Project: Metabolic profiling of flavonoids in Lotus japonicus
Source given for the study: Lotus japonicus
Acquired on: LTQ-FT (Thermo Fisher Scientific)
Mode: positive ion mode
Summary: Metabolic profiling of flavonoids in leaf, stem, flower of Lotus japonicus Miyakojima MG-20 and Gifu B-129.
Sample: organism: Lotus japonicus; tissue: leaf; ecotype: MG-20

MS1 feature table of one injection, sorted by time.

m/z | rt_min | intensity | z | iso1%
596.3450 | 5.26 | 2.8e4 | - | -
486.8993 | 5.26 | 2.8e4 | - | -
570.3282 | 5.26 | 1.9e4 | - | -
252.2187 | 5.27 | 5.4e4 | - | -
814.9927 | 5.27 | 4.8e4 | - | -
458.3969 | 5.27 | 2.5e4 | - | -
559.8677 | 5.27 | 2.2e4 | - | -
282.9918 | 5.29 | 6.3e4 | - | -
291.1127 | 5.29 | 5.1e4 | - | -
353.9625 | 5.29 | 2.9e4 | - | -
818.9867 | 5.29 | 2.4e4 | - | -
564.8643 | 5.29 | 2.3e4 | - | -
398.9296 | 5.29 | 2.1e4 | - | -
523.3762 | 5.29 | 1.6e4 | - | -
463.4076 | 5.30 | 1.0e5 | - | -
385.9037 | 5.30 | 7.6e4 | - | -
515.8624 | 5.30 | 4.4e4 | - | -
285.9733 | 5.30 | 2.1e4 | - | -
455.4188 | 5.32 | 5.3e4 | - | -
479.9917 | 5.32 | 3.1e4 | - | -
491.9101 | 5.32 | 1.8e4 | - | -
581.2084 | 5.32 | 1.7e4 | - | -
471.3965 | 5.33 | 1.0e5 | - | -
341.4378 | 5.33 | 8.1e4 | - | -
499.8847 | 5.33 | 5.2e4 | - | -
390.4396 | 5.33 | 4.7e4 | - | -
629.8438 | 5.33 | 2.5e4 | - | -
399.4267 | 5.33 | 2.0e4 | - | -
270.9207 | 5.33 | 1.7e4 | - | -
536.3759 | 5.35 | 6.5e4 | - | -
369.9260 | 5.35 | 3.3e4 | - | -
494.5682 | 5.35 | 2.4e4 | - | -
300.9648 | 5.35 | 2.0e4 | - | -
259.9381 | 5.35 | 1.9e4 | - | -
537.8875 | 5.35 | 1.8e4 | - | -
528.3871 | 5.37 | 9.7e4 | - | -
257.9782 | 5.37 | 8.7e4 | - | -
410.9529 | 5.37 | 5.3e4 | - | -
528.8884 | 5.37 | 3.0e4 | - | -
312.0253 | 5.37 | 3.0e4 | - | -
585.3787 | 5.37 | 2.3e4 | - | -
256.9485 | 5.37 | 1.9e4 | - | -
499.8940 | 5.37 | 1.7e4 | - | -
333.4489 | 5.38 | 5.7e4 | - | -
520.3981 | 5.38 | 5.4e4 | - | -
301.9509 | 5.38 | 5.1e4 | - | -
311.9474 | 5.38 | 4.8e4 | - | -
342.9777 | 5.38 | 3.3e4 | - | -
418.9419 | 5.38 | 3.2e4 | - | -
463.9093 | 5.38 | 3.1e4 | 2 | 68
471.8983 | 5.38 | 2.9e4 | - | -
572.8524 | 5.38 | 2.9e4 | - | -
593.3662 | 5.38 | 2.8e4 | - | -
507.8738 | 5.38 | 2.8e4 | - | -
556.8893 | 5.38 | 2.4e4 | - | -
406.9187 | 5.38 | 2.2e4 | - | -
456.4177 | 5.38 | 2.1e4 | - | -
408.4136 | 5.38 | 2.0e4 | - | -
455.9203 | 5.38 | 2.0e4 | - | -
281.9951 | 5.39 | 6.6e4 | - | -
273.9558 | 5.39 | 6.1e4 | - | -
431.9092 | 5.39 | 3.0e4 | - | -
427.4322 | 5.39 | 2.5e4 | 2 | 52
400.4248 | 5.39 | 1.7e4 | - | -
443.3877 | 5.41 | 3.1e4 | - | -
508.3670 | 5.41 | 2.7e4 | - | -
276.4585 | 5.41 | 1.7e4 | - | -
356.9453 | 5.43 | 7.3e4 | - | -
573.3476 | 5.43 | 2.4e4 | - | -
364.9341 | 5.44 | 8.6e4 | - | -
332.9659 | 5.44 | 6.0e4 | - | -
264.9908 | 5.44 | 5.3e4 | - | -
348.9436 | 5.44 | 4.5e4 | - | -
398.9217 | 5.44 | 4.4e4 | - | -
406.9107 | 5.44 | 2.6e4 | - | -
299.9549 | 5.44 | 2.3e4 | - | -
320.4683 | 5.46 | 2.9e4 | - | -
291.9661 | 5.47 | 2.9e4 | - | -
322.9578 | 5.47 | 2.7e4 | - | -
416.9017 | 5.52 | 5.4e4 | - | -
356.9369 | 5.52 | 4.3e4 | - | -
270.9655 | 5.53 | 3.3e4 | - | -
266.0175 | 5.53 | 3.0e4 | - | -
288.9402 | 5.53 | 2.6e4 | - | -
286.9431 | 5.55 | 8.8e4 | - | -
263.9270 | 5.55 | 1.8e4 | - | -
288.1663 | 5.56 | 1.0e5 | - | -
342.1408 | 5.56 | 2.2e4 | - | -
273.1375 | 5.58 | 8.1e4 | - | -
289.1612 | 5.59 | 6.5e4 | - | -
339.9071 | 5.59 | 3.2e4 | - | -
382.8421 | 5.61 | 2.8e4 | - | -
252.8836 | 5.62 | 5.0e4 | - | -
326.8166 | 5.62 | 3.8e4 | - | -
410.7786 | 5.62 | 2.7e4 | - | -
298.8888 | 5.62 | 1.7e4 | - | -
336.8454 | 5.64 | 6.9e4 | - | -
280.8197 | 5.64 | 6.5e4 | - | -
420.8076 | 5.64 | 5.1e4 | - | -
588.7323 | 5.64 | 2.6e4 | - | -
494.7406 | 5.64 | 2.6e4 | - | -
578.7034 | 5.64 | 1.8e4 | - | -
320.8682 | 5.64 | 1.7e4 | - | -
662.6654 | 5.64 | 1.6e4 | - | -
504.7697 | 5.65 | 3.9e4 | - | -
672.6943 | 5.65 | 1.9e4 | - | -
327.1947 | 5.65 | 1.6e4 | - | -
274.8746 | 5.67 | 9.6e4 | - | -
287.1600 | 5.67 | 5.5e4 | - | -
358.8366 | 5.69 | 1.0e5 | - | -
516.7320 | 5.69 | 3.9e4 | - | -
768.6199 | 5.69 | 3.4e4 | - | -
686.6550 | 5.69 | 3.2e4 | - | -
348.8078 | 5.69 | 3.2e4 | - | -
432.7698 | 5.69 | 3.2e4 | - | -
444.7968 | 5.69 | 2.6e4 | - | -
606.6398 | 5.69 | 2.5e4 | - | -
264.8458 | 5.69 | 2.5e4 | - | -
690.6027 | 5.69 | 2.4e4 | - | -
354.7530 | 5.69 | 2.2e4 | - | -
434.7676 | 5.69 | 2.0e4 | - | -
440.7126 | 5.69 | 1.6e4 | - | -
592.6635 | 5.69 | 1.5e4 | - | -
618.6664 | 5.70 | 9.6e4 | - | -
534.7041 | 5.70 | 8.9e4 | - | -
442.7988 | 5.70 | 8.3e4 | - | -
450.7417 | 5.70 | 6.9e4 | - | -
366.7798 | 5.70 | 5.6e4 | - | -
600.6947 | 5.70 | 3.8e4 | - | -
602.6924 | 5.70 | 3.6e4 | - | -
684.6572 | 5.70 | 3.5e4 | - | -
692.5995 | 5.70 | 3.4e4 | - | -
608.6374 | 5.70 | 3.3e4 | - | -
282.8165 | 5.70 | 3.2e4 | - | -
536.7020 | 5.70 | 2.9e4 | - | -
374.8050 | 5.70 | 2.9e4 | - | -
282.8184 | 5.70 | 2.8e4 | - | -
524.6747 | 5.70 | 2.7e4 | - | -
776.5627 | 5.70 | 2.7e4 | - | -
438.7150 | 5.70 | 2.7e4 | - | -
860.5254 | 5.70 | 2.7e4 | - | -
620.6641 | 5.70 | 2.7e4 | - | -
770.6176 | 5.70 | 2.6e4 | - | -
518.7300 | 5.70 | 2.6e4 | - | -
522.6774 | 5.70 | 2.5e4 | - | -
858.5285 | 5.70 | 2.4e4 | - | -
852.5830 | 5.70 | 2.4e4 | - | -
854.5795 | 5.70 | 2.2e4 | - | -
774.5651 | 5.70 | 2.2e4 | - | -
862.5236 | 5.70 | 2.0e4 | - | -
944.4880 | 5.70 | 1.9e4 | - | -
452.7395 | 5.70 | 1.8e4 | - | -
760.5890 | 5.70 | 1.8e4 | - | -
694.5982 | 5.70 | 1.7e4 | - | -
526.7611 | 5.72 | 8.2e4 | - | -
700.6312 | 5.72 | 8.2e4 | - | -
702.6292 | 5.72 | 7.9e4 | - | -
786.5919 | 5.72 | 6.2e4 | - | -
694.6860 | 5.72 | 6.2e4 | - | -
784.5941 | 5.72 | 5.4e4 | - | -
870.5545 | 5.72 | 5.3e4 | - | -
868.5568 | 5.72 | 4.5e4 | - | -
778.6489 | 5.72 | 3.9e4 | - | -
696.6843 | 5.72 | 3.4e4 | - | -
954.5170 | 5.72 | 3.3e4 | - | -
528.7593 | 5.72 | 3.2e4 | - | -
360.8347 | 5.72 | 2.7e4 | - | -
788.5890 | 5.72 | 2.5e4 | - | -
872.5523 | 5.72 | 2.3e4 | - | -
276.8728 | 5.72 | 2.3e4 | - | -
704.6265 | 5.72 | 2.2e4 | - | -
294.8449 | 5.72 | 2.0e4 | - | -
948.5721 | 5.72 | 1.8e4 | - | -
938.5432 | 5.72 | 1.8e4 | - | -
864.6094 | 5.72 | 1.7e4 | - | -
664.6633 | 5.72 | 1.7e4 | - | -
956.5159 | 5.72 | 1.6e4 | - | -
712.6583 | 5.73 | 1.0e5 | - | -
794.6227 | 5.73 | 1.0e5 | 1 | 16
878.5858 | 5.73 | 7.2e4 | - | -
610.7235 | 5.73 | 7.0e4 | - | -
880.5835 | 5.73 | 5.9e4 | - | -
962.5478 | 5.73 | 4.4e4 | - | -
292.9344 | 5.73 | 4.0e4 | - | -
546.7314 | 5.73 | 3.6e4 | - | -
612.7215 | 5.73 | 3.3e4 | - | -
862.6114 | 5.73 | 3.3e4 | - | -
780.6474 | 5.73 | 3.2e4 | - | -
952.5201 | 5.73 | 3.1e4 | - | -
964.5466 | 5.73 | 2.8e4 | - | -
630.6935 | 5.73 | 2.6e4 | - | -
946.5746 | 5.73 | 2.5e4 | - | -
462.7693 | 5.73 | 2.4e4 | - | -
1048.5092 | 5.73 | 2.1e4 | - | -
798.6184 | 5.73 | 2.0e4 | - | -
1038.4806 | 5.73 | 1.9e4 | - | -
1046.5116 | 5.73 | 1.8e4 | - | -
583.7623 | 5.75 | 4.0e4 | - | -
415.8376 | 5.75 | 3.7e4 | - | -
499.8000 | 5.75 | 3.2e4 | - | -
